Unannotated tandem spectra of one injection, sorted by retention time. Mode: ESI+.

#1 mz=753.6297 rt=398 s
# mz Abundance
359.294 100
360.298 27
341.284 17
323.273 14
149.132 13
195.138 13
163.148 10
135.117 10
249.186 10
263.200 9

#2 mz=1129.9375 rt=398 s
# mz Abundance
359.294 100
360.298 27
341.284 15
323.274 5
342.287 4
195.138 4
361.301 3
209.153 3
149.132 3
263.200 3

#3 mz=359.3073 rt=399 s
# mz Abundance
135.116 100
149.132 61
121.101 58
107.085 39
109.101 37
163.148 32
95.084 27
147.115 23
133.100 22
93.069 19

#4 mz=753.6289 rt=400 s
# mz Abundance
359.294 100
360.298 28
341.284 17
195.138 14
323.274 12
149.132 12
249.185 10
163.148 10
263.200 8
209.153 8

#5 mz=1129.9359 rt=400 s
# mz Abundance
359.294 100
360.297 24
341.284 15
323.273 5
195.137 4
263.201 4
249.185 4
342.287 3
177.163 3
209.153 3

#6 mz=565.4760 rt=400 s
# mz Abundance
359.295 100
149.133 51
195.138 33
135.115 33
323.275 28
360.299 25
177.163 21
163.148 21
341.283 21
121.101 20

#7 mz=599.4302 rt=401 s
# mz Abundance
221.154 100
165.091 59
203.144 30
247.170 18
222.157 14
183.118 12
287.200 12
171.117 12
163.109 11
147.080 10

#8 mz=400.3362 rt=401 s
# mz Abundance
135.116 100
149.130 75
121.100 47
163.147 43
109.101 43
133.100 43
283.262 38
213.165 37
323.271 36
359.290 34

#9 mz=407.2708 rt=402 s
# mz Abundance
169.025 100
112.999 71
225.044 16
223.069 8
271.078 6
80.946 5
124.091 5
97.064 5
224.063 5
299.065 5

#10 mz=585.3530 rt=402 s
# mz Abundance
341.305 100
267.269 50
342.305 21
285.280 20
268.272 17
558.023 16
109.100 15
249.258 10
95.086 8
97.101 8

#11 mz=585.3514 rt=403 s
# mz Abundance
341.305 100
267.267 42
342.310 25
109.100 18
95.085 15
285.277 13
123.116 11
268.273 7
111.116 6
558.018 5

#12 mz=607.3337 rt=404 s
# mz Abundance
381.297 100
382.302 33
607.326 13
341.052 11
249.002 11
230.996 6
184.071 6
229.151 6
201.064 5
473.327 4

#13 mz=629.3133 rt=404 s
# mz Abundance
270.981 100
131.087 79
627.452 63
135.116 59
300.994 58
568.282 55
218.984 55
201.133 53
622.030 52

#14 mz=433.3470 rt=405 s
# mz Abundance
273.222 100
255.211 87
147.117 32
274.222 21
161.131 19
256.216 16
415.319 10
173.135 9
299.236 8
159.119 8

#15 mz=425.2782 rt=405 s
# mz Abundance
313.274 100
169.025 87
112.998 84
314.272 14
177.126 8
123.119 8
95.083 7
151.071 7
187.146 6
257.246 6

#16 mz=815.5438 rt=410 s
# mz Abundance
813.446 100
553.538 92
369.146 75
622.031 65
153.130 58
228.979 56
393.211 54
471.339 53

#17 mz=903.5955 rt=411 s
# mz Abundance
313.278 100
645.468 82
622.049 70
355.152 66
693.193 60

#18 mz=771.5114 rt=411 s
# mz Abundance
415.280 100
397.275 77
623.406 49
520.373 43
416.284 38
622.032 26
768.475 26
167.069 25
398.271 24
175.110 23

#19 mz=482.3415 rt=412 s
# mz Abundance
341.306 100
342.308 38
187.146 19
155.016 18
310.312 12
98.982 12
95.084 9
343.303 9
216.064 8
311.313 8

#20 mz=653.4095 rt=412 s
# mz Abundance
219.058 100
410.152 57
218.157 55
476.178 55
595.360 55
251.182 53

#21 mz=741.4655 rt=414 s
# mz Abundance
581.426 100
739.456 66
579.334 65
339.222 47
582.431 40
267.166 39
489.363 39
683.447 39
229.158 38
211.140 34

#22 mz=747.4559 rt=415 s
# mz Abundance
357.279 100
519.294 39
339.269 30
469.207 19
375.290 16
358.284 13
520.293 12
161.131 9
147.116 6
229.157 5

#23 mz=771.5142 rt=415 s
# mz Abundance
397.272 100
398.275 27
357.276 3
449.260 3
358.281 2
399.287 2
189.157 2
546.385 2
393.237 2
431.250 2

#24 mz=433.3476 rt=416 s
# mz Abundance
255.211 100
273.222 76
256.213 23
161.132 18
274.224 18
147.115 13
415.320 12
173.131 10
159.116 9
357.280 7

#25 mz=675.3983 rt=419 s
# mz Abundance
397.144 100
103.039 88
519.289 77
335.193 76
184.073 48
248.203 39
135.116 37
163.079 36
95.086 32
520.302 31

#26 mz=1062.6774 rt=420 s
# mz Abundance
622.042 100
524.378 79
155.072 77
584.244 67
443.285 58

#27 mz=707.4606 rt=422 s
# mz Abundance
211.135 100
193.123 79
335.259 78
545.387 42
267.160 31
285.171 30
261.223 24
333.163 18
336.265 18
131.085 17

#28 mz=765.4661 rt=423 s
# mz Abundance
763.420 100
519.291 34
487.214 30
488.215 16
411.242 16
412.251 13
165.092 13
485.213 12
234.078 11
463.206 11

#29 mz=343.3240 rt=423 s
# mz Abundance
339.220 100
173.104 44
321.214 32
340.224 28
160.100 25
322.220 14
189.048 10
142.980 9
165.008 9
144.996 9

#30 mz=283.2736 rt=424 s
# mz Abundance
107.085 100
121.100 96
135.116 88
95.085 72
149.131 70
93.070 69
97.065 48
109.101 46
111.080 37
125.096 32

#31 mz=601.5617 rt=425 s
# mz Abundance
265.253 100
247.242 76
283.263 63
149.132 21
163.148 19
135.116 19
266.256 19
153.127 17
177.164 17
181.158 16

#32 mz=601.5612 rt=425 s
# mz Abundance
265.252 100
247.242 80
283.263 64
149.132 21
266.255 20
163.148 19
135.116 19
153.127 18
167.142 17
177.164 17

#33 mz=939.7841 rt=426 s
# mz Abundance
639.486 100
357.231 45
640.490 37
375.242 19
339.221 10
641.494 7
358.234 7
376.245 4
340.226 2
380.247 1

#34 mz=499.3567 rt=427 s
# mz Abundance
335.254 100
481.329 36
336.260 26
480.321 13
317.243 10
482.331 6
497.356 6
186.064 4
195.100 3
110.072 3

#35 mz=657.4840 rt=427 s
# mz Abundance
355.192 100
337.180 35
356.196 24
339.183 18
189.005 16
203.023 16
357.194 15
289.095 14
299.116 14
271.085 11

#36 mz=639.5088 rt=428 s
# mz Abundance
357.231 100
339.221 72
375.243 40
358.234 20
340.224 13
321.211 8
376.248 7
362.237 3
341.229 2
359.231 2

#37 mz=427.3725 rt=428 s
# mz Abundance
165.091 100
339.219 21
205.121 15
357.231 11
166.091 8
137.095 6
191.102 5
340.221 5
321.208 4
358.235 4

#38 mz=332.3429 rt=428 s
# mz Abundance
240.269 100
91.053 53
119.085 24
241.271 12
330.340 5
212.236 4
106.040 4
92.051 3

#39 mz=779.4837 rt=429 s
# mz Abundance
519.294 100
501.230 56
520.298 40
663.373 33
283.152 32
245.155 26
307.228 20
185.048 19
284.158 14
261.224 13

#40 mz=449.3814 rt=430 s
# mz Abundance
151.074 100
191.107 51
205.124 19
177.087 13
165.087 13
152.078 12
339.284 11
169.026 10
175.109 8
113.001 7

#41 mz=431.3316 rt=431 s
# mz Abundance
271.206 100
161.132 42
253.195 39
177.090 21
272.208 16
254.197 14
201.160 12
289.213 9
145.104 8
149.134 8

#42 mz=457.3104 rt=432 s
# mz Abundance
321.274 100
313.279 52
165.090 40
339.215 40
357.228 39
149.097 32
279.232 29
105.068 27
155.008 25
183.038 22

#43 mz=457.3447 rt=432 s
# mz Abundance
321.277 100
165.091 73
137.054 65
183.039 57
357.228 43
200.982 41
147.116 36
138.056 35
313.273 32
191.113 31

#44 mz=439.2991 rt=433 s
# mz Abundance
313.274 100
155.011 76
183.040 63
98.984 45
314.277 24
127.015 13
317.181 12
201.051 11
335.189 10
184.045 6

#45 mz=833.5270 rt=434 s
# mz Abundance
491.267 100
365.232 69
831.467 45
583.325 29
583.299 24
656.425 23
155.066 21
285.101 21
273.190 21
483.239 18

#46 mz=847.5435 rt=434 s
# mz Abundance
313.275 100
519.286 80
845.527 61
844.485 55
843.481 41
219.171 35
457.329 34
273.156 32
267.151 30
668.489 30

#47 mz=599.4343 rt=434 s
# mz Abundance
221.153 100
165.091 81
287.201 41
183.115 22
207.127 21
133.101 21
163.113 19
145.099 18
222.158 17
197.136 17

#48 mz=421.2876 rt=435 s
# mz Abundance
155.010 100
183.041 42
98.983 35
137.060 8
156.012 7
419.281 4
138.062 3
147.119 3
127.013 3
373.226 3

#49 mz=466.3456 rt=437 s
# mz Abundance
294.316 100
295.318 27
312.326 27
155.012 8
313.331 7
296.323 5
392.290 5
165.086 5
294.275 4
393.293 4

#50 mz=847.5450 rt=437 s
# mz Abundance
519.298 100
569.293 79
321.244 46
845.495 40
844.486 27
468.197 25
351.217 24
668.480 23
567.278 21
305.119 20

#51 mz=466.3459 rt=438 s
# mz Abundance
294.317 100
295.319 23
312.325 17
392.292 9
155.011 7
165.093 5
313.331 4
448.315 3
166.098 2
449.331 2

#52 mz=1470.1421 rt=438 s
# mz Abundance
280.129 100
254.113 25
295.144 21
263.102 18
455.184 16
659.274 16
120.081 16
427.195 15
341.147 13
133.060 13

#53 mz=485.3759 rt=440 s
# mz Abundance
321.277 100
322.286 26
483.247 12
160.076 12
170.974 10
95.082 10
321.230 9
197.129 9
211.034 8
305.085 8

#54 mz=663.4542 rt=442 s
# mz Abundance
605.427 100
622.032 90
227.125 65
137.059 57
335.194 53
184.074 49
175.111 48
307.222 44
105.043 42
149.136 39

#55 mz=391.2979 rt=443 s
# mz Abundance
137.059 100
177.091 71
191.106 23
165.090 18
163.075 13
138.063 9
109.064 8
178.092 7
205.126 5
373.276 4

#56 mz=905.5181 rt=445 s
# mz Abundance
681.347 100
682.358 38
627.251 30
184.070 28
91.035 27
743.444 26
339.288 25
347.099 24
847.528 24
135.082 22

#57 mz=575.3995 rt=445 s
# mz Abundance
517.366 100
518.373 37
572.023 29
187.150 26
339.215 18
573.434 18

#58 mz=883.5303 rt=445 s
# mz Abundance
541.390 100
335.259 80
281.175 69
542.393 37
207.136 24
282.179 15
261.222 14
336.258 14
161.134 10
147.114 9

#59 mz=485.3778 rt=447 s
# mz Abundance
321.278 100
322.280 26
149.103 5
186.064 4
483.238 4
483.352 4
187.073 3
94.079 3
259.135 2
483.322 2

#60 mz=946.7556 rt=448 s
# mz Abundance
484.352 100
485.358 91
486.361 27
483.340 6
321.276 3
485.268 3
275.201 3
487.358 3
322.251 2
587.491 2

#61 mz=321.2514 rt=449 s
# mz Abundance
171.117 100
201.116 98
112.019 72
297.211 69
159.004 66

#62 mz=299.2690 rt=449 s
# mz Abundance
95.085 100
141.127 63
109.098 61
123.115 60
133.101 45
107.084 37
105.068 33
119.086 33
147.115 32
121.101 29

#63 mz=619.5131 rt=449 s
# mz Abundance
321.240 100
322.244 21
540.007 7
477.991 2
323.246 2
558.016 2
475.994 1
393.971 1

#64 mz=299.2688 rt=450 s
# mz Abundance
109.101 100
95.086 80
123.116 73
107.085 69
141.127 57
105.069 47
133.099 44
81.069 29
93.068 28
91.053 21

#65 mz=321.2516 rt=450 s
# mz Abundance
137.060 100
231.089 78
219.129 68
261.100 61
183.067 58
151.109 57
310.207 54
221.080 51
193.122 51
205.074 49

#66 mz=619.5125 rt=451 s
# mz Abundance
321.240 100
322.243 20
540.006 3
323.246 2
477.991 1
558.018 1

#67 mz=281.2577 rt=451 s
# mz Abundance
95.085 100
105.070 64
109.100 62
133.100 50
81.070 44
91.054 41
123.115 40
107.084 39
79.054 26
119.085 24

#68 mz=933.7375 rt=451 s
# mz Abundance
635.455 100
636.459 37
355.216 27
373.226 16
637.461 8
356.219 6
337.206 4
374.230 3
357.220 1

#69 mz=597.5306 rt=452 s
# mz Abundance
299.258 100
141.127 32
253.252 25
300.262 21
281.248 20
263.236 19
245.227 18
123.115 8
111.115 6
179.143 5

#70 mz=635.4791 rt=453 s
# mz Abundance
355.216 100
373.226 54
356.220 18
337.204 16
374.229 16
321.237 4
337.103 4
338.210 3
329.211 3
378.234 2

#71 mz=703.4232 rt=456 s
# mz Abundance
491.257 100
184.075 68
453.205 52
492.268 40
243.078 17
91.048 14
97.028 12
541.353 12
335.260 11
491.207 11

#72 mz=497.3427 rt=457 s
# mz Abundance
155.011 100
98.983 35
154.988 10
229.050 9
159.113 5
310.176 5
108.089 5
135.026 5
303.113 5
153.094 4

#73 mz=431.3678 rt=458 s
# mz Abundance
151.075 100
177.094 31
203.107 17
161.098 14
191.107 12
152.078 11
355.217 11
245.148 9
175.111 9
135.080 8

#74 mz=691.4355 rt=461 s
# mz Abundance
519.293 100
413.180 96
184.073 63
281.175 49
540.001 48
513.349 45
622.023 31
307.221 30
147.118 28
520.298 26

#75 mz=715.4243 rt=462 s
# mz Abundance
491.261 100
492.261 63
465.200 40
178.995 35
553.339 29
274.144 28
281.185 25
712.331 25

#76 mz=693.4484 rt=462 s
# mz Abundance
691.403 100
513.362 33
281.177 30
307.228 30
519.298 19
413.180 18
514.360 16
135.117 15
147.116 12
414.187 10

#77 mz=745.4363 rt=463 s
# mz Abundance
519.295 100
467.188 73
520.297 30
485.360 25
305.125 20
491.376 17
622.042 17
135.117 16
468.192 16
560.302 16

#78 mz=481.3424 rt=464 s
# mz Abundance
165.091 100
321.279 61
317.247 24
166.098 9
119.002 6
225.889 5

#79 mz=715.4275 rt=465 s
# mz Abundance
491.263 100
465.211 43
492.265 21
466.214 13
247.132 8
281.176 8
493.271 6
101.023 6
135.116 6
553.308 5

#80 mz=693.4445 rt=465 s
# mz Abundance
307.227 100
513.358 69
281.174 65
691.403 35
514.361 27
147.116 26
207.137 26
308.231 25
171.118 22
189.126 19

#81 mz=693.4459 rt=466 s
# mz Abundance
307.226 100
513.357 60
281.174 50
207.138 30
147.116 19
308.231 18
514.358 17
171.117 17
691.397 16
93.070 15

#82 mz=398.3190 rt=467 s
# mz Abundance
121.064 100
133.973 18
317.207 11
122.071 10
115.959 10
119.084 8
331.965 8
148.962 7
103.045 6
159.115 6

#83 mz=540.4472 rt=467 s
# mz Abundance
340.320 100
283.263 37
341.325 27
123.115 13
102.092 12
284.269 8
300.284 7
147.078 4
173.127 4
422.375 4

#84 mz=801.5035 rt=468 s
# mz Abundance
491.259 100
334.207 94
333.210 71
799.452 59
184.073 56
798.429 45
229.141 41
622.025 38
639.422 37
253.162 35

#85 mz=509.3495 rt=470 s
# mz Abundance
245.049 100
165.090 80
205.122 52
285.082 30
151.078 10
187.111 10
246.048 10
206.120 9
286.085 7
259.077 6

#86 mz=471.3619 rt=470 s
# mz Abundance
321.276 100
469.328 25
213.091 24
322.272 20
165.093 14
321.239 13
173.057 12
107.069 12
195.091 11
173.130 11

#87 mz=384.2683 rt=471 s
# mz Abundance
135.043 100
131.048 25
161.060 15
187.074 9
136.044 7
175.075 7
149.060 6
123.043 5
283.167 5
189.090 5

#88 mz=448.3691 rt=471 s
# mz Abundance
191.107 100
164.083 31
189.091 17
192.109 16
151.074 13
152.082 11
430.345 6
165.086 5
149.099 3
203.105 3

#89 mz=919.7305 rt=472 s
# mz Abundance
471.344 100
470.334 28
472.349 27
473.353 4
321.275 3
469.330 2
917.671 2
916.676 1

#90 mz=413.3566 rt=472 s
# mz Abundance
151.076 100
177.091 59
191.107 58
205.124 29
217.123 20
203.106 15
119.084 13
135.075 13
202.103 12
109.102 12

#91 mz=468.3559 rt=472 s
# mz Abundance
151.075 100
321.278 24
152.078 20
191.106 17
213.087 11
221.117 10
177.090 9
243.060 9
207.021 9
173.056 8

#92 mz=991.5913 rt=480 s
# mz Abundance
681.340 100
682.350 58

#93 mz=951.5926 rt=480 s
# mz Abundance
335.257 100
529.387 74
229.142 26
569.425 24
530.391 22
336.264 21
261.221 19
609.456 17
413.218 12
570.416 11

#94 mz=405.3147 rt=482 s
# mz Abundance
151.075 100
191.106 15
152.079 10
123.079 6
205.121 4
177.090 3
192.109 2
150.067 2
175.110 1
95.085 1

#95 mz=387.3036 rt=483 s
# mz Abundance
191.106 100
151.075 36
205.119 25
175.110 24
177.090 23
192.111 11
173.098 9
189.126 8
161.089 7
187.112 7

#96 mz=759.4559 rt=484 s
# mz Abundance
307.224 100
481.209 95
519.293 85
349.236 74
145.101 73
257.191 69
135.118 65
581.423 58
201.165 55
357.267 49

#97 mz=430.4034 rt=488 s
# mz Abundance
311.293 100
151.074 65
337.203 25
312.297 20
205.123 12
177.093 11
191.106 11
175.115 9
165.093 9
152.079 9

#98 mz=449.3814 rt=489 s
# mz Abundance
151.075 100
191.106 73
177.093 40
205.119 29
165.090 15
192.111 11
152.079 10
206.124 9
166.093 8
186.945 8

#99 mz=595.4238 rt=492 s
# mz Abundance
335.189 100
317.178 97
336.193 27
318.183 22
337.197 3
358.206 2
319.196 1
321.167 1
317.111 1
197.078 1

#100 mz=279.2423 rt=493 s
# mz Abundance
95.085 100
109.101 67
107.085 24
123.116 21
121.099 19
81.068 19
105.070 18
93.070 14
135.116 14
96.089 14

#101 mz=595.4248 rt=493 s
# mz Abundance
335.190 100
317.179 92
336.193 17
318.182 16
337.194 3
358.208 3
319.184 2
353.208 1

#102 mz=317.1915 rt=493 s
# mz Abundance
165.007 100
203.061 68
279.125 67
146.997 52
277.117 50
161.011 47
227.094 46
297.136 45
155.043 44
135.117 42

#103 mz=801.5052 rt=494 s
# mz Abundance
491.259 100
551.283 34
333.205 34
492.266 33
523.251 11
519.295 11
552.292 10
520.266 9
519.264 8
493.261 7

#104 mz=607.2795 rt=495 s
# mz Abundance
579.260 100
547.232 85
519.237 65
580.265 46
331.148 26
548.241 26
475.208 20
330.129 19
333.150 19
474.211 18

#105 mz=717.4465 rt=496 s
# mz Abundance
519.296 100
184.071 49
439.195 36
520.300 31
440.186 25
105.070 18
273.101 16
407.187 14
275.202 14
97.026 14

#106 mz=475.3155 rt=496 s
# mz Abundance
251.048 100
307.110 90
363.171 44
252.052 17
364.178 12
303.184 8
308.110 7
267.168 3
107.089 3
365.171 3

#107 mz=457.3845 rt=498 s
# mz Abundance
203.179 100
191.180 64
189.165 37
249.185 19
204.183 19
147.119 16
163.149 15
205.195 14
121.101 13
161.132 11

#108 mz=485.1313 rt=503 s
# mz Abundance
301.060 100
221.085 41
300.059 41
149.001 36
227.040 34
252.050 33
299.057 33
225.046 33
167.058 32
285.003 32

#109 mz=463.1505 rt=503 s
# mz Abundance
225.043 100
299.062 93
223.064 51
300.062 20
226.044 17
281.053 13
165.091 12
285.009 12
167.056 12
301.060 11

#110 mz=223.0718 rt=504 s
# mz Abundance
191.001 100
209.013 90
207.033 85
169.036 26
155.973 25
210.011 22
208.032 21
132.944 21
117.016 19
196.972 19

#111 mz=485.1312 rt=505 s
# mz Abundance
301.053 100
225.043 78
300.062 57
227.035 47
321.273 43
228.040 39
299.059 37
302.059 29
257.053 28
483.367 27

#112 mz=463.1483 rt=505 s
# mz Abundance
299.062 100
225.043 95
223.064 49
300.063 22
226.042 19
285.010 14
281.051 14
301.060 12
227.035 10
283.030 9

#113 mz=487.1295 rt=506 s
# mz Abundance
485.358 100
485.111 74
321.272 6
485.280 5
192.112 4
165.080 4
77.040 3
484.360 3

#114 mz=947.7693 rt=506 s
# mz Abundance
485.359 100
484.353 42
486.364 22
487.369 5
335.252 3
945.510 2
313.273 1
273.183 1

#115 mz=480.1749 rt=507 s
# mz Abundance
225.046 100
223.063 69
165.089 69
299.060 58
179.069 19
226.044 15
300.065 15
285.003 15
355.073 14
149.095 12

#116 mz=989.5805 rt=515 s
# mz Abundance
681.346 100
711.311 62
682.361 44
827.521 32
930.780 28

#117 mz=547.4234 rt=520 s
# mz Abundance
311.189 100
329.199 63
293.176 24
312.191 19
330.205 11
313.199 5
494.004 3
334.209 3
294.180 3
545.389 3

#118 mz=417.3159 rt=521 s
# mz Abundance
165.091 100
205.121 12
177.092 12
191.107 11
166.094 9
164.083 9
149.094 7
137.094 7
163.113 5
399.288 5

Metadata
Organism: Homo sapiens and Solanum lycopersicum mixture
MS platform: maXis
Preparation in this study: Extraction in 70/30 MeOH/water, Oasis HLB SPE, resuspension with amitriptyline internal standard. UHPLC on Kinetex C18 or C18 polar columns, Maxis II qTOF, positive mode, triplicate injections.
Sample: serum percent: 0; extract: 70/30 methanol/water, SPE Oasis HLB; material: mixture of human serum (NIST SRM 1950), human fecal extracts and tomato seedling extract
Title: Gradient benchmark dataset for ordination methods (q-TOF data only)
